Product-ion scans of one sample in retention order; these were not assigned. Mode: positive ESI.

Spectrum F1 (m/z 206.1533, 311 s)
83.084 7
84.042 6
96.089 7
99.081 16
105.033 15
106.953 5
107.085 7
123.081 5
124.015 10
129.145 7
130.060 8
134.054 6
148.088 6
149.059 7
150.097 5
164.145 11
165.081 7
165.115 10
169.053 8
176.079 8
178.998 7
188.142 10
190.993 7
195.050 6
196.995 5
204.052 14
206.154 100

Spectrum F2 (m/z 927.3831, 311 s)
193.100 4
232.133 3
247.941 4
305.196 5
323.195 4
366.219 3
448.260 3
453.945 5
507.233 3
565.997 3
567.256 4
627.276 8
687.281 3
747.317 9
748.341 4
791.002 6
807.348 5
808.349 4
867.362 25
868.391 6
869.355 4
922.930 6
923.020 65
923.448 3
923.949 6
924.021 20
925.382 3
927.381 100

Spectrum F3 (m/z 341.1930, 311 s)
81.067 3
91.050 4
95.083 5
105.032 17
135.115 3
137.094 3
137.129 3
152.104 3
161.060 3
163.074 56
164.085 4
189.041 4
196.204 4
197.018 5
209.072 3
229.071 6
231.138 4
239.104 4
243.130 5
243.169 3
251.202 4
259.173 3
285.098 4
285.130 4
303.267 3
339.112 18
339.246 7
341.191 100

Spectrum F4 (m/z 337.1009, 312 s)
89.019 1
122.096 1
123.085 1
140.111 2
145.102 1
155.069 1
167.109 2
167.146 1
191.174 1
203.179 1
212.988 1
227.129 1
228.980 1
245.183 1
247.222 1
248.210 1
252.135 1
261.125 1
268.132 1
285.266 1
291.242 1
294.244 2
310.139 1
317.220 1
319.278 1
327.148 1
335.220 41
337.104 100

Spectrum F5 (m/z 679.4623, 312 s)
117.087 3
149.060 3
149.088 3
227.018 2
241.159 3
263.184 2
273.102 2
331.192 3
333.206 2
335.218 5
336.223 3
337.103 29
337.243 3
338.109 7
339.110 2
341.193 4
349.194 3
363.117 6
364.126 4
365.135 65
366.105 3
366.140 11
367.206 2
408.183 3
563.351 4
677.332 4
677.434 4
679.462 100

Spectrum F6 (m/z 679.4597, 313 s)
110.061 2
149.059 3
163.076 2
177.122 3
227.132 2
236.150 5
245.045 2
260.059 2
335.224 6
336.225 3
337.106 26
338.109 8
339.251 3
349.191 2
363.122 6
364.038 2
364.132 6
365.033 2
365.137 58
366.138 14
367.202 3
381.132 5
431.184 2
446.208 2
453.262 2
568.291 2
677.439 5
679.460 100

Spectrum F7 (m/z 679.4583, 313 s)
127.031 2
191.108 3
224.088 2
236.153 2
303.188 3
321.107 2
322.258 2
323.138 3
327.856 2
335.218 6
337.103 33
338.108 9
345.102 2
350.139 2
356.678 2
363.111 3
365.135 57
365.234 3
366.141 10
367.200 2
399.232 3
419.226 3
664.382 2
669.326 2
677.351 2
677.445 5
677.910 2
679.462 100

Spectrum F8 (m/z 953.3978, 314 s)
155.082 6
157.098 4
184.011 5
191.079 5
209.135 8
243.140 5
248.151 4
311.137 7
331.202 5
335.223 4
391.229 8
392.229 4
436.204 4
533.257 5
593.275 7
594.297 7
640.310 4
713.307 6
794.405 7
801.116 4
833.360 5
844.148 4
850.555 4
893.386 17
894.381 9
895.382 6
949.601 4
953.401 100

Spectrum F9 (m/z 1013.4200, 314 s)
137.097 5
141.083 5
167.082 5
202.107 5
238.184 5
273.170 6
307.176 8
331.203 5
369.189 9
392.232 6
430.527 5
451.246 12
533.245 5
575.173 5
593.274 5
654.303 6
665.618 6
713.347 6
773.326 5
833.363 13
893.369 11
894.389 8
953.412 26
954.420 12
1010.482 5
1011.515 5
1011.635 7
1013.423 100

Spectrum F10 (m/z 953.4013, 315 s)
144.094 3
181.099 5
193.097 3
213.027 3
213.125 3
219.118 4
221.132 5
225.128 5
317.171 4
331.200 5
391.234 6
397.215 4
433.274 4
452.257 6
473.222 4
491.287 3
533.234 3
561.335 3
593.256 5
653.289 5
775.327 4
833.356 12
834.393 4
893.224 3
893.384 13
894.351 5
949.453 4
953.399 100

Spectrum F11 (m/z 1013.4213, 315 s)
131.086 8
149.060 6
225.128 6
247.097 6
287.110 5
311.124 14
331.197 4
369.193 7
371.078 6
391.234 8
451.035 10
469.049 16
619.225 49
620.234 14
621.220 6
703.410 8
704.429 7
743.492 5
773.336 5
833.354 6
833.394 4
893.380 7
894.397 5
953.403 22
954.417 10
1011.472 5
1011.521 12
1013.421 100

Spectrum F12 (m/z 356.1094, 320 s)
77.038 1
81.068 1
105.032 19
106.036 3
109.100 1
121.101 1
147.118 3
149.059 100
149.127 1
150.061 2
160.989 2
163.022 1
179.001 3
187.144 1
197.010 2
215.025 2
216.024 1
217.062 2
247.162 2
267.055 3
275.203 1
285.071 1
293.068 1
311.081 3
312.092 1
319.237 1
339.277 1
356.110 28

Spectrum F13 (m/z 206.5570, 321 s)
77.036 5
83.043 4
83.058 6
91.056 5
93.031 3
95.084 3
105.032 100
106.029 4
147.109 4
148.084 7
149.122 5
150.978 5
155.089 7
160.989 8
165.113 5
166.097 8
168.996 5
179.003 9
179.965 3
191.147 4
195.046 5
197.012 26
197.056 7
198.012 3
199.015 4
204.053 15

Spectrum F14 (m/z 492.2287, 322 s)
105.032 7
149.059 20
150.061 1
160.991 3
179.000 5
197.013 6
215.023 6
267.056 2
273.076 1
285.064 2
334.097 100
335.098 11
336.094 2
345.063 1
371.078 4
389.092 2
475.105 8
476.110 2

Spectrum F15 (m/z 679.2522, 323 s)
149.060 3
164.081 2
227.129 2
263.210 2
263.231 1
264.242 1
315.116 1
337.105 45
337.270 2
338.107 12
338.288 1
339.112 3
355.281 2
362.229 2
363.117 6
363.181 2
363.212 2
364.124 3
365.053 3
365.136 100
365.223 4
366.103 2
366.140 14
367.141 3
419.200 1
676.352 2
676.417 2
677.450 5

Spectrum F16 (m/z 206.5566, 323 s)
95.049 8
105.032 100
106.038 16
148.070 7
148.092 16
150.981 7
151.985 6
161.063 7
165.113 42
166.098 9
171.069 11
179.003 31
181.020 7
182.970 8
188.142 7
191.993 9
195.057 8
197.011 41
198.014 11
203.026 5
204.051 11

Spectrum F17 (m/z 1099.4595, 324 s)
167.085 5
205.099 5
219.117 4
219.759 3
237.124 3
260.150 4
307.168 4
417.241 6
477.255 4
521.255 3
619.294 5
676.771 4
679.312 5
688.755 3
739.330 5
799.366 8
800.352 5
859.360 3
860.385 4
919.389 6
920.401 3
921.402 4
979.422 9
1039.446 20
1040.428 13
1041.433 5
1095.822 4
1099.461 100

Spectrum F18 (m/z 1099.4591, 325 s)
143.087 3
144.082 3
155.087 4
167.083 5
171.114 3
193.099 4
195.117 5
197.132 3
215.142 3
233.134 4
247.147 3
279.170 3
299.186 3
357.223 3
477.259 4
499.237 4
665.229 3
679.310 3
739.341 4
799.353 9
800.344 3
919.403 9
920.397 6
979.417 10
980.422 6
1039.443 9
1040.437 11
1099.467 100

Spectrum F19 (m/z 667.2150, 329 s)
125.093 1
209.121 1
227.124 1
233.079 4
337.104 100
337.200 2
337.235 2
338.108 19
339.109 2
339.176 1
339.253 9
340.252 4
351.216 2
353.099 10
353.141 1
354.104 2
355.111 1
355.216 8
356.217 2
373.165 2
373.226 12
374.230 4
391.235 4
392.243 1
664.338 2
665.342 2

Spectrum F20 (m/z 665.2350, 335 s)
121.101 1
122.064 1
213.043 1
337.031 1
337.103 48
338.109 11
339.112 2
351.119 100
352.034 1
352.124 23
353.129 4
663.335 3

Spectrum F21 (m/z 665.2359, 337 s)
221.143 1
333.206 1
335.125 3
337.104 77
338.106 14
339.107 3
339.174 1
351.120 100
352.123 21
353.127 5
663.344 2
663.433 3

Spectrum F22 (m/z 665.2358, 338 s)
89.059 3
124.078 1
133.082 2
155.098 1
188.099 1
221.134 1
333.203 1
335.122 3
337.026 2
337.104 81
338.108 19
339.104 1
351.120 100
352.075 1
352.123 22
353.124 4
365.138 1
662.383 1
663.372 2
663.429 5

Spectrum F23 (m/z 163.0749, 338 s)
91.053 5
105.032 39
119.050 13
145.101 3
147.007 4
163.076 100

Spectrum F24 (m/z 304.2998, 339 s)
79.054 1
91.052 17
92.055 2
93.061 2
95.087 1
105.031 1
107.086 1
111.111 1
147.078 1
156.078 1
161.992 2
177.091 2
178.999 2
185.112 1
188.071 1
190.951 1
212.181 2
212.239 14
213.239 4
214.247 1
217.159 3
273.179 1
274.702 1
279.061 1
279.986 2
285.217 2
302.220 2
304.300 100

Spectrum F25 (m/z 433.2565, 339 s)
83.047 12
137.061 8
140.104 7
143.067 7
161.132 14
163.078 9
172.071 13
177.110 7
183.145 7
184.097 7
194.159 7
206.005 8
216.145 7
227.207 9
273.218 19
299.150 7
331.692 7
349.134 7
367.168 9
383.176 8
397.280 8
401.259 7
405.162 7
416.348 8
418.328 9
431.240 13
431.284 14
433.259 100

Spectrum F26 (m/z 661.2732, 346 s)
166.087 7
181.121 5
199.128 6
224.113 5
227.140 5
243.149 5
269.143 6
291.058 5
291.089 5
293.103 5
315.186 5
319.228 5
337.106 65
338.111 6
343.227 7
344.227 16
345.179 15
346.174 6
347.158 100
348.169 15
349.243 8
353.151 6
365.142 10
478.270 5
623.349 5
643.400 5
659.415 6
659.453 5

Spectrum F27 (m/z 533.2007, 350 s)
105.033 14
106.036 1
160.991 1
163.075 12
164.079 1
179.002 3
197.012 4
215.023 3
362.128 100
363.131 12
364.123 2
399.114 1
503.136 16
504.140 6
505.139 1
521.142 2
531.365 2

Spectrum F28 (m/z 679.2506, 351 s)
133.083 2
335.211 1
337.104 100
338.108 20
339.113 2
365.136 62
366.137 16
367.143 2
676.405 5
676.902 2
677.411 2

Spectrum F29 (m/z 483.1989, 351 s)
85.108 3
112.088 3
113.097 3
119.093 3
163.077 6
185.007 3
191.107 3
249.098 3
253.176 3
273.110 3
302.110 3
309.294 5
313.278 10
314.276 5
323.147 3
327.247 3
339.292 16
340.288 3
349.121 3
365.138 3
462.299 6
480.210 11
480.311 9
481.222 12
481.313 8
481.391 4
481.438 3
483.200 100

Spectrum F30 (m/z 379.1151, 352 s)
91.055 1
93.067 1
105.032 24
107.048 1
109.104 1
127.075 1
137.098 2
137.132 1
137.873 1
145.099 1
154.118 2
163.074 100
164.077 9
192.143 1
195.791 1
197.015 1
203.184 2
213.144 2
245.220 1
302.261 1
305.191 1
317.798 1
319.263 1
361.283 1
362.709 1
371.219 1
377.269 2
379.116 84

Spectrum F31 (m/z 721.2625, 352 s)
163.076 22
164.079 1
179.102 1
219.114 1
227.129 1
293.201 2
363.215 2
365.136 100
366.139 21
366.191 1
367.146 3
379.115 45
380.118 12
719.376 1
719.441 2
719.491 1

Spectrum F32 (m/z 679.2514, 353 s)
149.056 1
163.077 2
177.111 2
242.284 6
243.282 2
295.065 1
327.183 1
335.182 1
335.212 2
337.104 100
338.107 15
338.207 1
339.113 3
365.136 73
366.092 1
366.139 16
379.116 1
441.143 1
619.387 1
676.402 3
676.903 2
677.356 1
677.425 1

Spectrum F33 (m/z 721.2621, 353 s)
125.094 1
129.073 2
155.198 2
163.075 19
164.077 3
175.097 2
180.108 2
188.107 2
227.125 2
241.132 2
242.285 2
264.820 2
285.169 2
300.154 1
345.197 1
364.979 2
365.137 100
366.137 24
367.141 2
379.115 36
380.117 7
380.247 1
381.112 3
470.063 2
717.454 2
718.952 2
719.379 2
719.494 2

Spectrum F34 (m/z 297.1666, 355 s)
81.068 7
95.085 6
97.088 5
99.077 4
105.070 4
109.105 7
122.099 4
132.080 4
151.147 6
163.024 7
163.076 5
163.148 4
178.167 4
179.141 13
181.040 5
197.020 7
198.154 5
201.009 4
221.066 5
229.128 5
247.093 5
256.110 5
260.226 5
263.239 10
277.221 10
278.203 8
295.195 7
297.165 100

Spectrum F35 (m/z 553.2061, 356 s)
89.059 1
105.032 3
149.059 82
150.061 8
153.093 1
193.047 1
193.085 27
194.091 4
209.157 1
227.124 2
242.284 6
245.136 1
251.065 1
333.089 2
341.100 6
342.102 2
365.125 1
369.225 1
382.194 1
384.706 1
385.130 2
385.176 1
386.127 1
537.340 2
550.333 2
551.339 3
551.443 1
553.204 100

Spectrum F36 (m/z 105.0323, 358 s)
77.037 11
95.048 11
105.033 100

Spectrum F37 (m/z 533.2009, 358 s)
105.032 13
149.059 3
160.991 2
163.075 20
164.078 2
179.001 3
197.012 6
209.066 1
215.022 4
301.109 4
351.144 1
359.084 1
362.128 100
363.130 12
364.124 2
381.103 2
399.111 8
400.114 2
503.138 16
504.142 5
521.147 4
522.150 1

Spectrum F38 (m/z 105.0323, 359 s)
77.037 10
78.041 1
95.048 11
105.033 100

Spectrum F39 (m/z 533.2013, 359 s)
105.032 12
149.059 2
160.991 1
163.075 21
164.077 2
179.002 3
197.012 5
215.023 3
301.108 4
351.141 1
362.128 100
363.130 11
364.127 2
381.102 4
399.111 8
400.113 2
503.138 13
504.143 4
521.147 4
522.151 2

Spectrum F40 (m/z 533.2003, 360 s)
105.033 14
149.059 5
160.990 2
163.075 26
164.078 2
179.001 3
197.011 5
215.022 3
295.086 1
301.108 5
319.050 1
351.148 2
362.128 100
363.131 10
364.129 2
381.101 4
399.111 10
400.116 2
503.137 15
504.140 5
505.142 1
521.149 4
522.153 1

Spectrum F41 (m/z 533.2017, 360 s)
105.032 8
149.058 4
160.990 1
163.075 17
164.077 2
179.002 2
197.013 2
215.024 3
301.110 3
351.143 2
362.128 100
363.131 13
364.124 2
381.100 2
399.112 6
400.115 1
503.137 10
504.144 3
521.146 3
522.155 1

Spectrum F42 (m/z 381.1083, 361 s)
79.058 7
83.055 8
95.043 5
95.084 10
97.103 6
113.060 8
121.061 5
121.098 6
129.063 5
131.089 8
135.116 7
147.115 7
151.149 6
163.149 5
171.124 5
190.099 6
195.150 8
205.156 9
219.208 5
252.258 10
264.261 7
283.238 9
298.279 7
301.250 12
319.267 20
330.209 5
379.336 8
381.113 100

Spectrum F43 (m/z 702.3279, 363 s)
163.075 40
164.078 4
243.099 1
343.154 14
344.157 3
360.180 3
365.136 100
366.138 3

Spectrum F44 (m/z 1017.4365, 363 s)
133.084 3
163.074 8
179.000 3
294.979 5
337.206 3
365.135 13
369.160 3
375.043 10
399.114 3
479.067 6
497.076 5
553.246 8
554.252 3
675.289 100
676.212 3
676.293 39
677.292 11
679.350 3
680.344 3
693.299 5
694.301 2
859.513 4
860.018 3
1013.606 27
1014.110 30
1014.612 17
1015.115 11
1015.610 4

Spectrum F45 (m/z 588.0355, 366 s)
80.053 10
85.099 27
87.042 12
89.058 84
102.067 16
117.090 11
121.063 32
124.080 25
127.148 12
133.085 100
144.077 9
146.093 17
155.099 16
165.090 12
166.089 17
175.097 9
177.112 49
188.102 16
199.124 15
210.117 9
221.137 24
243.154 13
247.206 18
265.166 12
291.233 17
333.216 9
451.231 12
495.257 10

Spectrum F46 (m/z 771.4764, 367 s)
87.042 6
89.058 22
121.063 5
127.147 4
131.069 3
133.085 26
144.075 4
147.079 3
155.099 4
175.097 4
177.112 20
199.126 5
221.139 11
243.152 8
247.205 7
265.164 8
287.176 3
291.232 11
292.237 3
451.228 3
760.473 5
760.969 5
761.475 4
767.510 5
768.009 4
768.457 5
768.984 100
769.487 88

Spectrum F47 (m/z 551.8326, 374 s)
80.053 5
85.099 9
89.057 14
121.063 6
127.147 3
133.085 25
155.098 7
165.089 6
166.092 6
177.113 11
188.103 4
199.125 6
209.117 3
210.117 5
221.140 11
232.133 3
247.206 6
291.232 7
407.203 4
477.268 8
477.773 4
540.338 10
540.842 5
541.354 4
548.854 14
549.355 15
549.855 8
551.832 100

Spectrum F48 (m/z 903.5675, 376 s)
89.060 1
117.089 2
133.086 3
155.103 1
177.108 1
214.119 1
220.125 1
243.122 2
247.207 1
256.212 1
292.236 2
376.199 1
392.665 1
403.234 1
419.232 1
459.298 1
515.382 1
640.363 1
817.450 4
818.457 2
883.590 1
898.868 2
899.485 1
899.615 12
900.617 4
901.480 2
901.540 2
903.566 100

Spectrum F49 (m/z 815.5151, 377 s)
85.098 1
87.042 1
89.058 1
113.056 1
133.083 2
163.076 1
184.109 1
247.209 1
261.224 1
291.230 1
309.188 1
375.196 1
435.217 1
463.250 1
469.241 2
551.302 1
552.535 1
729.409 2
730.421 1
789.445 1
811.556 3
812.495 1
812.568 4
813.011 1
813.390 1
813.502 2
814.004 1
815.515 100

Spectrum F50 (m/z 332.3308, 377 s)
85.102 1
91.053 12
103.039 1
105.003 1
105.033 1
124.122 1
136.109 1
148.999 1
149.058 18
149.109 1
149.127 1
150.063 3
151.059 1
167.033 1
177.060 1
240.228 1
240.268 23
241.271 6
242.298 1
263.098 1
283.265 1
288.267 1
312.197 1
313.301 1
316.992 1
318.110 1
318.213 1
332.332 100

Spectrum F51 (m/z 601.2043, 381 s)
85.100 1
89.059 1
133.084 2
135.114 1
163.075 1
163.147 1
166.090 1
177.113 1
185.150 1
209.189 1
227.200 1
233.077 6
247.241 2
265.251 4
266.256 1
283.263 20
284.266 3
340.225 1
365.138 2
381.095 7
382.095 1
479.170 1
591.370 1
596.400 1
598.370 1
598.461 1
599.046 1
601.204 100

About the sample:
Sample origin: Homo sapiens
Instrument: maXis
Material: feces
Title: Danone fermentation study
